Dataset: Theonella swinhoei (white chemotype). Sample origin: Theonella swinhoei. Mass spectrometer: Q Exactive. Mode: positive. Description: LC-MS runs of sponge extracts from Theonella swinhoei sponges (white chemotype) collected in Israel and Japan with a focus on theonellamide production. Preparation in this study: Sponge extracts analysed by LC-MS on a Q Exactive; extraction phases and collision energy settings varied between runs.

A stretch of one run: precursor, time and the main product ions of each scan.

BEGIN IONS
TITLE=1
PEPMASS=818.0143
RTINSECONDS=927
119.8390 381
135.1649 391
183.1385 999
184.0724 979
193.7726 390
223.1681 784
313.1762 475
547.2676 770
639.6824 658
END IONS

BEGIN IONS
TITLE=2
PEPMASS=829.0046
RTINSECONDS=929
117.1427 54
279.0942 92
807.0099 999
807.5094 984
808.0125 529
808.5215 328
809.0042 122
819.2310 131
829.0093 170
END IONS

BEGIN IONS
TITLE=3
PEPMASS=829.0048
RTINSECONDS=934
227.8893 76
309.9917 95
399.0236 89
765.6661 122
807.0107 999
807.5120 899
808.0086 427
808.5154 228
828.9979 200
END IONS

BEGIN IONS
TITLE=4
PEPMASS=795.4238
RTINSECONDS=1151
162.0391 60
214.9394 67
281.7965 73
337.9126 98
710.4456 846
710.9490 999
711.4503 184
711.9532 127
END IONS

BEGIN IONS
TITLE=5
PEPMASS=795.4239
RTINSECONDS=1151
114.9986 53
391.2486 113
423.8138 98
710.4448 999
710.9487 994
711.4475 171
END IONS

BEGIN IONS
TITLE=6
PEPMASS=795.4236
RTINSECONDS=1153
412.8943 95
567.1685 92
710.4454 999
710.9477 899
711.4457 170
711.9532 396
END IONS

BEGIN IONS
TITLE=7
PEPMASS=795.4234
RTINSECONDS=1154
137.9202 55
232.1738 61
278.6897 71
324.7040 82
633.9689 113
698.6624 106
710.4448 999
710.9488 904
711.4440 120
753.4308 105
END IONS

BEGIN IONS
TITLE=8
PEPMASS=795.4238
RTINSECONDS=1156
119.9199 55
119.9287 50
128.0917 44
192.9441 63
215.9901 69
242.8187 70
296.1156 68
710.4455 999
710.9449 812
711.4473 467
END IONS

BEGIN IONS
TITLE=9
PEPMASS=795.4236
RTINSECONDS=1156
261.7178 75
439.3185 85
468.9679 98
491.1273 84
595.5409 82
674.3379 99
710.4476 999
710.9482 680
711.4490 352
711.9481 128
END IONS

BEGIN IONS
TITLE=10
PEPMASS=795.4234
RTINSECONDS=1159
185.9565 50
254.0991 42
710.4493 767
710.9487 999
711.4469 403
711.9526 87
END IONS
